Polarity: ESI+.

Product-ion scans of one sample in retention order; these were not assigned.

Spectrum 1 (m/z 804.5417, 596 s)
strong (>30%): 804.5369
medium (5-30%): 803.0172 802.6051 802.2086 802.0549 801.6129 785.5342 774.5332 774.0089 739.0176 611.9044 512.2993 493.1834 309.2761 244.1539 238.9795 137.1014 117.0931

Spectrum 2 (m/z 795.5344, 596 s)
strong (>30%): 795.5347
medium (5-30%): 793.0415 792.0344 309.2754
weak (<5%): 793.6252 793.5670 793.4125 792.5398 791.5252 784.5360 761.0229 474.3449 357.7857 310.2907 302.2031 293.6944 283.8036 99.0802

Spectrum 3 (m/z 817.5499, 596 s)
strong (>30%): 817.5488
medium (5-30%): 815.5709 815.3025 815.0513 813.5887 309.2792
weak (<5%): 815.6451 815.4184 814.5792 814.5338 814.0519 799.4603 739.0035 736.4853 632.9093 612.9257 267.1776 175.1333

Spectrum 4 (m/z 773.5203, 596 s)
strong (>30%): 773.5228
medium (5-30%): 771.5420 771.0538 770.5967 770.5161 770.2009 770.1100 770.0159 769.6104 769.5282 745.4954 640.4396 532.6989 528.2518 486.2899 417.2755 309.2796 137.1047

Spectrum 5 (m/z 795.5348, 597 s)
strong (>30%): 795.5333
medium (5-30%): 793.5546 793.0719 309.2787
weak (<5%): 793.4572 792.5678 792.0413 791.5240 782.2809 761.0232 751.5356 704.8512 577.3705 390.2601 310.2814 283.2594 234.8331 104.1093

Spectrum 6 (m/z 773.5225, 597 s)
strong (>30%): 773.5255
medium (5-30%): 771.5562 771.0410 770.5212 769.6014 769.5190 740.5026 487.3037 309.2859
weak (<5%): 770.6841 739.5256 728.5135 648.4288 612.4208 584.3987 513.3138 435.2998 365.1963

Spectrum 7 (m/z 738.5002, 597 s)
strong (>30%): 738.5015
medium (5-30%): 736.5204 736.4622 736.0192 735.5574 734.5073 569.4067 343.3320 309.2783
weak (<5%): 736.9953 735.4799 664.4412 578.9650 380.9584 283.2653 237.1060 163.0730 135.0859

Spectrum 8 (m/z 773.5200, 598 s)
strong (>30%): 773.5200
medium (5-30%): 771.5319 770.5218 769.5217
weak (<5%): 771.6232 771.4833 771.0269 770.0189 664.4750 633.4308 609.3940 513.3441 453.9474 342.9101 310.2889 309.2813 284.2570 99.0788

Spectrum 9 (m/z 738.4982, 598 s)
strong (>30%): 738.4963
medium (5-30%): 736.5021 736.0331 309.2741
weak (<5%): 736.9888 736.4601 709.4793 684.4534 663.4719 545.3856 360.9574 311.2992 310.2846 283.2533 137.1081 93.0667 89.0570 83.0770

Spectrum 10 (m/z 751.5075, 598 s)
strong (>30%): 751.5087
medium (5-30%): 749.5246 748.0032 741.0170 309.2857 283.2624
weak (<5%): 750.0018 749.8224 749.6013 749.1471 748.8353 725.1814 565.3860 424.9911 284.2716 189.1698 169.1928 135.9747

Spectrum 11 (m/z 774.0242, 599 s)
strong (>30%): 774.0228
medium (5-30%): 772.5054 771.5555 771.0468 770.5021 309.2798
weak (<5%): 772.0257 771.6241 770.5676 694.4807 640.9656 538.0283 531.3536 440.2334 396.2596 380.2520 310.2816 98.1019

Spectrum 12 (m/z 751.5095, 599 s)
strong (>30%): 751.5065
medium (5-30%): 749.5203 749.0351 748.5082 309.2773
weak (<5%): 749.6016 748.6133 742.0398 731.2728 716.4890 696.1289 550.7371 469.2883 415.3154 273.1895 235.1625 235.1348 87.0542

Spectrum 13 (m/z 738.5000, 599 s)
strong (>30%): 738.5015
medium (5-30%): 736.1601 309.2881 283.2581
weak (<5%): 736.5710 735.5607 692.5566 652.7703 481.3723 480.3571 480.2710 475.1010 465.8041 422.3086 419.2489 288.1290 184.0387 75.0967

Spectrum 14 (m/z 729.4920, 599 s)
strong (>30%): 729.4963 686.4373 685.4359
medium (5-30%): 727.5303 726.5130 725.9905 687.4366 685.3710 309.2804
weak (<5%): 727.4641 727.3613 726.2773 725.5281 706.8341 706.4947 695.2241 688.4367 576.8112

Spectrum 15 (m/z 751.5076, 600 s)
strong (>30%): 751.5061
medium (5-30%): 749.0275 309.2821
weak (<5%): 749.8382 749.5130 748.5128 748.0201 724.4939 716.9883 664.4581 515.3566 493.6741 469.2807 347.2992 310.2830 283.2698 241.0378 87.0575

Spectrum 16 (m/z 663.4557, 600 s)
strong (>30%): 663.4564 607.3816 551.3342 496.2701 495.2647 383.1384 327.0808
medium (5-30%): 660.4656 659.9642 608.3994 552.3375 440.2094 439.2054 423.1913 384.1371 363.1782 251.0479 249.0289

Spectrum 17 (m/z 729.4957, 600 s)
strong (>30%): 686.4398 685.4367
medium (5-30%): 729.4937 687.4446
weak (<5%): 727.5289 727.0165 726.4968 726.1694 725.9989 725.5170 709.0300 688.5269 688.4534 686.3762 685.5469 351.2389 310.2794 309.2847

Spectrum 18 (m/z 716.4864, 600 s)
strong (>30%): 716.4847
medium (5-30%): 714.5306 714.4773 714.0123 713.5308 647.4192 532.3544 369.0300 309.2811 283.2614 279.2045 156.0931
weak (<5%): 662.1298 439.2042 325.0247 229.1615 175.1318 99.0816

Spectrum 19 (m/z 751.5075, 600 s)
strong (>30%): 751.5063
medium (5-30%): 749.5021 749.0197 747.9948 309.2785
weak (<5%): 749.5811 749.5514 749.1478 748.5068 743.8883 741.9009 713.2527 685.4298 651.6191 609.3860 462.8014 270.2161 87.0533

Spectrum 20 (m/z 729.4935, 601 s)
strong (>30%): 686.4405 685.4347
medium (5-30%): 729.4927 687.4459
weak (<5%): 727.5871 727.5072 727.4578 726.4767 726.1594 725.8415 725.4839 706.4921 688.4348 685.9910 601.3411 309.2736 121.0989 99.0778

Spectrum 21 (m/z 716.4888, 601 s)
strong (>30%): 716.4880
medium (5-30%): 714.9581 714.4593 713.5340 669.3685 607.4055 495.2686 423.2613 383.1443 309.2779
weak (<5%): 713.9855 713.3443 551.3331 377.9055 364.2868 359.2506 273.1917 167.1361

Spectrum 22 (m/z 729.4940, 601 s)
strong (>30%): 729.4935 686.4376 685.4386
medium (5-30%): 687.4487
weak (<5%): 727.8096 727.5463 727.5081 727.0161 726.4895 726.0259 725.8179 725.4901 689.4471 688.4409 685.5625 310.2788 309.2850 283.2562

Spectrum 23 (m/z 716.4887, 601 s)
strong (>30%): 716.4827
medium (5-30%): 714.5007 714.0123 591.3835 523.4236 448.5398 401.2296 383.1413 309.2769 283.2641
weak (<5%): 714.5342 713.5417 705.5066 695.1287 612.5627 405.1950 148.9781 83.0865

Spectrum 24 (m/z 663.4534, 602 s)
strong (>30%): 663.4571 551.3298 495.2666 439.2056
medium (5-30%): 659.9559 608.3950 607.3931 552.3322 496.2669 440.2089 384.1420 383.1428 327.0749
weak (<5%): 607.3326 553.3405 283.2692 251.0487 215.0135

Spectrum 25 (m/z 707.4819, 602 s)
strong (>30%): 707.4797
medium (5-30%): 705.8259 705.5037 704.9995 704.0301 703.9871 309.2787
weak (<5%): 705.1346 704.5069 699.6844 690.8354 673.4744 612.4105 383.1311 325.2209 310.2918 283.2597 278.9270

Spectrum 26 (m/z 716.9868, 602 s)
strong (>30%): 716.9877 715.4762
medium (5-30%): 714.5538 713.9731 713.5276 707.5473 663.4611 551.3568 505.3482 495.2663 439.2076 422.7150 387.2453 383.1391 309.2905 275.1209 251.1911 123.0455

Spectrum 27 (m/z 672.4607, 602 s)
strong (>30%): 672.4651
medium (5-30%): 670.9410 670.5720 670.5065 670.2126 669.9650 669.5145 491.0013 461.3487 361.2277 354.1434 350.2086 313.1219 205.0865 191.0919 145.0834 80.9487
weak (<5%): 362.2356

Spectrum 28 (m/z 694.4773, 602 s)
strong (>30%): 694.4778
medium (5-30%): 691.4987 621.4257 468.3063 447.2940 312.8627 309.2751 292.3030 283.2609 264.1871 195.8028 175.1350 149.0230 117.0896 108.0878 81.0317
weak (<5%): 313.1906 209.0778

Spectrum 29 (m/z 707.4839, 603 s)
strong (>30%): 707.4819
medium (5-30%): 705.4742 703.9835 663.4513
weak (<5%): 705.8026 705.0136 683.2057 551.3415 468.3155 305.8738 283.2636 273.1603 244.1637 186.1467 175.1330 157.1257 133.0854 117.0906

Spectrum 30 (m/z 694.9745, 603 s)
strong (>30%): 694.9749
medium (5-30%): 693.4611 693.0082 692.4657 538.3253 487.8587 466.3823 427.3591 409.2687 403.2984 310.2752 309.2838 267.1742 247.8258 235.1551 221.1602 186.1240 108.0870

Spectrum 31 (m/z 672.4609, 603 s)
strong (>30%): 672.4618
medium (5-30%): 670.6000 670.5113 670.4394 669.9905 669.4930 648.4807 577.3428 531.3791 522.4669 398.2029 362.2313 361.2362 277.1370 255.1218 236.1568 165.1079 119.0092

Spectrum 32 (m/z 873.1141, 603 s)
strong (>30%): 873.1151
medium (5-30%): 870.6405 869.8555 869.6533 869.6000 869.0825 217.1034
weak (<5%): 870.5546 870.1096 869.3353 855.2866 839.5609 795.5328 785.5086 774.0433 729.9973 217.0801 213.1119

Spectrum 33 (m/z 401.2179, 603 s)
strong (>30%): 399.3073
medium (5-30%): 401.2196 390.2125 389.7154 353.6749 352.6750 330.8336 324.6546 297.1180 280.0839 278.0870 269.0806 231.1020 214.9326 208.0375 191.1376 148.1178 116.0628

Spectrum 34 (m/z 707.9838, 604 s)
strong (>30%): 707.9815 706.4834 706.1504
medium (5-30%): 705.8186 705.4833 705.0087 704.4958
weak (<5%): 706.0261 705.9933 701.2596 700.9844 672.9727 667.7543 622.4136 495.2736 283.2633 186.1220 139.0733

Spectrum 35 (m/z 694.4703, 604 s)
strong (>30%): 694.4756
medium (5-30%): 691.5460 670.9439 507.4054 385.2263 331.2070 309.2813 308.8109 302.2047 253.8482 199.1297 195.8079 108.0819 81.0314
weak (<5%): 599.2603 435.1807 380.2425 175.1329

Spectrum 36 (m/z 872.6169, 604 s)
strong (>30%): 872.6118
medium (5-30%): 870.6492 869.6629
weak (<5%): 870.1310 869.8517 869.5945 869.5466 869.3492 868.9335 849.4536 840.5702 806.9986 751.4950 725.8224 699.2714 309.2822 264.1813 217.1102

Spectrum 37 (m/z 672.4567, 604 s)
strong (>30%): 672.4614
medium (5-30%): 670.2153 669.9351 669.7012 669.5001 656.2937 653.1193 361.2174 309.2771 299.1300 233.1321 190.9048 173.1205
weak (<5%): 485.9045 403.2000 327.0882 301.0306 294.2942

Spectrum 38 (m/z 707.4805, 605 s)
strong (>30%): 707.4816
medium (5-30%): 705.8215 705.4901
weak (<5%): 705.1633 705.0032 704.4813 703.9948 703.5088 696.4940 496.8366 383.1443 373.2370 331.2128 325.2140 313.1979 310.2803 309.2778 283.2657

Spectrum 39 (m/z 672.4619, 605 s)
strong (>30%): 672.4599
medium (5-30%): 670.4056 670.1516 669.5285 669.3351 359.2232 310.2800 309.2841 303.2180 190.8962 93.9534
weak (<5%): 670.9352 501.0050 410.2147 408.2602 329.2040 248.2377 217.1181

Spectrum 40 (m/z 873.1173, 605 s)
strong (>30%): 873.1137
medium (5-30%): 871.5975 870.6390 869.6046 869.0934 795.5390 217.1071
weak (<5%): 870.5704 870.0550 869.8426 869.6614 839.5712 814.5284 796.0318 729.9979 709.8886 686.4634 97.0497

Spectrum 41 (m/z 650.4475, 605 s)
strong (>30%): 650.4510
medium (5-30%): 648.4483 647.4730 634.6490 612.2011 609.0168 533.1555 369.2005 309.2859 285.2178 255.1226 211.0918 180.1315 172.0233 161.0228 123.0383 95.0865 81.0291

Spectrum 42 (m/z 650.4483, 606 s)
strong (>30%): 650.4484
medium (5-30%): 648.4372 647.9190 647.4603 647.3017 609.2014 604.3497 593.4158 383.3146 341.1661 283.1237 251.2062 251.1374 202.1344 173.0140 123.1193 83.0851 82.9438

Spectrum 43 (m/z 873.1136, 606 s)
strong (>30%): 873.1156
medium (5-30%): 871.1233 869.6223 795.5417
weak (<5%): 871.5536 871.2372 870.6588 870.5809 870.1445 870.0548 869.3230 867.9572 707.4644 704.0197 614.4208 570.7422 302.1990 293.1936

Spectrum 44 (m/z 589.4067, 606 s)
strong (>30%): 589.4061
medium (5-30%): 587.5468 587.4960 587.4602 587.3850 587.1530 586.4492 563.7539 535.3297 530.7241 492.6952 313.1603 289.0756 281.1160 263.1639 217.0360 173.1506 173.0763

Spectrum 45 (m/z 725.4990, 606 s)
strong (>30%): 725.4952 686.4381 685.4357
medium (5-30%): 723.6946 723.4918 723.1707 722.4695 721.9809 718.9994 706.8216 706.1658 687.4449 663.4482 607.3748 523.9969 309.2776 248.1631 221.1410

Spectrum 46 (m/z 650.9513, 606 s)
strong (>30%): 650.9457 649.4016 309.2782 218.1095
medium (5-30%): 649.3632 639.4020 635.1795 621.5875 593.4488 461.3076 380.2196 316.9804 310.2807 264.2781 249.0770 241.1451 175.1163 147.1129

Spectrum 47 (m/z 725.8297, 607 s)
strong (>30%): 725.8281 723.4954 686.4388 685.4365
medium (5-30%): 724.0733 723.9915 723.7401 723.6325 718.5090 707.1992 706.1398 694.9653 694.5062 687.4365 327.0855 309.2715 273.1836 265.2637

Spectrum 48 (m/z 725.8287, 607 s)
strong (>30%): 725.8282 686.4484 685.4372
medium (5-30%): 724.0056 723.7379 723.6675 722.4827 687.4450 684.9987 664.4595 663.4878 551.3160 408.2800 401.2425 309.2766 301.2131 283.2572 117.0899

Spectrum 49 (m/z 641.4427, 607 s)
strong (>30%): 641.4368
medium (5-30%): 639.5451 639.4222 639.3143 638.0936 637.9278 408.2768 361.1700 345.2524 309.2781 301.1883 265.1480 252.1401 219.1378 175.1506 159.1165 149.0729 127.0940

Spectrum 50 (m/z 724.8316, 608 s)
strong (>30%): 724.8267 686.4401 685.4377 663.4539 309.2773
medium (5-30%): 722.4688 720.1754 709.4876 706.4807 700.9743 695.4772 383.1465 371.2487 310.2774 272.1841 244.1641 151.1500 84.0429

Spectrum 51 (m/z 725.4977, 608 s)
strong (>30%): 725.4937 685.4352
medium (5-30%): 723.9969 723.8303 723.7494 723.4810 719.0157 694.4793 688.4346 686.4363 678.0219 663.4404 310.2790 309.2785 305.8831 141.1256 117.0881 87.0365

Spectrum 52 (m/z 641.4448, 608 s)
strong (>30%): 641.4375
medium (5-30%): 639.5172 638.7861 638.4445 638.1124 637.9737 608.8358 555.3802 554.8718 367.1745 281.0624 267.1207 263.0917 251.1477 250.0720 223.0912 135.1178 84.0922

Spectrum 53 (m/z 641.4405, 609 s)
strong (>30%): 641.4391
medium (5-30%): 639.5383 639.4875 638.4711 637.6843 630.4492 612.9583 504.3575 472.8279 407.2519 407.0096 310.2929 309.2735 301.1790 123.0465 87.0561
weak (<5%): 357.2249 277.1310

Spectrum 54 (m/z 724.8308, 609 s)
strong (>30%): 724.8264 686.4393 685.4240 663.4473
medium (5-30%): 723.0150 721.5209 703.4701 699.4734 694.9714 670.2025 663.9521 554.8683 525.8662 503.3232 383.1610 309.2762 272.1772 175.1275

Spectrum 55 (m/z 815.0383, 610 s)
strong (>30%): 815.0433 813.0490 812.5430 811.6212 729.9828 729.5054
medium (5-30%): 812.0493 811.5551 797.1025 797.0310 733.5597 730.4880 730.0334 646.0639 313.1948 295.9994 283.2563 252.1278

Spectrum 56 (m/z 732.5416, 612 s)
strong (>30%): 732.5338 730.4986 729.9963 729.4940
medium (5-30%): 731.0079 730.1603 729.9033 707.4728
weak (<5%): 729.3815 729.0546 727.5164 718.8167 505.3300 425.2694 341.1463 311.3028 214.1332 185.1432

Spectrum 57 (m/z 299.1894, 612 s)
strong (>30%): 299.1851
medium (5-30%): 263.8788 259.0058 253.1716 164.0688 90.9755 85.0276
weak (<5%): 297.1635 258.2780 239.0052 143.9561 133.0795 117.9606

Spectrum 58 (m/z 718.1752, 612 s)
strong (>30%): 716.4851 714.9907
medium (5-30%): 716.1445 715.9871 715.8176 715.5507 715.4738 715.4398 689.9545 685.9756 685.4609 670.9619 583.8749 403.2299 347.2065 309.2797 162.1413 99.0795

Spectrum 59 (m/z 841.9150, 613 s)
strong (>30%): 841.9185
medium (5-30%): 840.2646 839.6712 839.5473 838.6131 838.3358 826.5492 826.0513 797.0485 770.4351 751.0257 666.4987 584.4362 583.4211 483.9957 468.8234 383.2626 276.8391

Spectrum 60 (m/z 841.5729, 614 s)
strong (>30%): 841.5811 839.6508 839.5649
medium (5-30%): 840.0446 838.5558 838.4462 837.6504 837.5533 770.2332 758.5207 737.4948 665.9266 664.4609 583.4240 504.3183 481.3123 288.2583 227.0319

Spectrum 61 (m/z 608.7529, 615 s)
strong (>30%): 608.7523 606.4288
medium (5-30%): 606.9252 606.5209 563.3007 539.9606 506.3349 472.9879 463.7605 330.7418 327.2011 263.2545 261.1055 243.1806 217.1019 210.0724 173.0777 169.0051

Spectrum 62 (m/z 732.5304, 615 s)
strong (>30%): 732.5386 730.4966 729.9955 729.4962
medium (5-30%): 730.8213 730.4396 730.1486 730.0646 729.5850 629.5755 467.4056 422.3236 366.1573 341.2685 335.2750 285.7841 257.0213 109.0961

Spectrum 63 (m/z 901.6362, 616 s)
strong (>30%): 901.6375 898.6210
medium (5-30%): 899.6458 899.0970 898.7852 898.7311 898.3680 898.0990 897.5742 889.1096 884.0066 854.8120 842.9287 842.2584 841.5211 829.5417 816.0591 430.2599

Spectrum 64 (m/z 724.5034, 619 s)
strong (>30%): 685.4311 157.1151
medium (5-30%): 724.5081 722.5950 722.4713 721.5824 703.0793 670.9917 661.4497 641.9431 496.3152 448.3091 439.3030 399.0428 281.1391 277.2219 214.1117 111.1161

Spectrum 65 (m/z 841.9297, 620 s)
strong (>30%): 841.9184
medium (5-30%): 840.2545 840.0486 839.9269 839.6636 839.6154 839.5516 839.0521 838.5743 838.0563 805.5696 615.5101 582.4173 438.7931 325.2260 309.2876 283.6945 254.1670

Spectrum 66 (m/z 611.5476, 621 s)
strong (>30%): 609.4321 609.0904 608.7561
medium (5-30%): 611.5521 609.7484 609.2687 609.1983 365.1770 264.9214 171.0124 139.0395 97.0976
weak (<5%): 609.9296 552.8790 349.2080 286.9696 186.9846 161.0393

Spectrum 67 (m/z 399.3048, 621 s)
strong (>30%): 399.3086
medium (5-30%): 397.2885 378.9983 378.0000 368.0034 229.9213 117.9585 115.9651
weak (<5%): 397.1769 387.0054 378.0516 366.9953 279.9606 246.9185 237.1041 170.8303 124.9645 118.9686

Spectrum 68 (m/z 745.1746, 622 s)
strong (>30%): 745.1749
medium (5-30%): 743.5788 743.5237 743.3521 743.1880 741.5322 699.5219 647.0546 524.3530 513.3690 458.2072 402.9622 305.8591 295.1516 207.0395 195.1190 186.1168 113.1356

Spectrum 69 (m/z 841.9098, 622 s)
strong (>30%): 841.9203
medium (5-30%): 840.2319 839.9396 839.6747 839.5632 839.4058 838.6601 838.5908 838.0318 837.5881 837.0455 825.8143 813.0545 796.5540 615.5176 581.4019 267.1791 174.9821

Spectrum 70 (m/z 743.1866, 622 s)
strong (>30%): 741.6718 741.5605 740.5418 740.0577 739.6015 726.5551 725.5206 643.3607 578.2120 533.0273 496.3060 470.4019 407.2675 401.2332 267.1767 244.1640 186.1375 157.1196

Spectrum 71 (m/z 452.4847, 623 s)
strong (>30%): 452.4819
medium (5-30%): 438.3547 417.8407 409.2467 404.0478 393.2632 368.1754 293.1366 285.0570 283.0930 257.2838 256.2813 217.0732 216.9285 189.0234 179.0689 116.1071 95.0446

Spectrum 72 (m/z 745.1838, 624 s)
strong (>30%): 745.1786
medium (5-30%): 743.5170 742.8438 742.5398 364.2539 323.9005 237.1072 215.1586 99.0804
weak (<5%): 743.3682 743.1603 742.1376 700.7052 612.0306 583.8889 468.3716 435.2788 101.0671

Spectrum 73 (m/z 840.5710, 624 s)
strong (>30%): 840.5701
medium (5-30%): 838.9821 838.6840 838.5683 837.7127 837.6486 837.5951 818.0471 806.5767 782.9697 671.3924 654.3743 583.8964 454.9726 309.2876 302.2028 117.0931 81.0284

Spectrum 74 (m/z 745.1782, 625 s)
strong (>30%): 745.1780
medium (5-30%): 743.5251 743.4460 743.3196 742.9979 742.5190 741.5643 726.9764 723.1894 612.4571 496.3297 482.3156 434.1293 425.2201 330.2173 302.7407
weak (<5%): 742.6038 177.0521
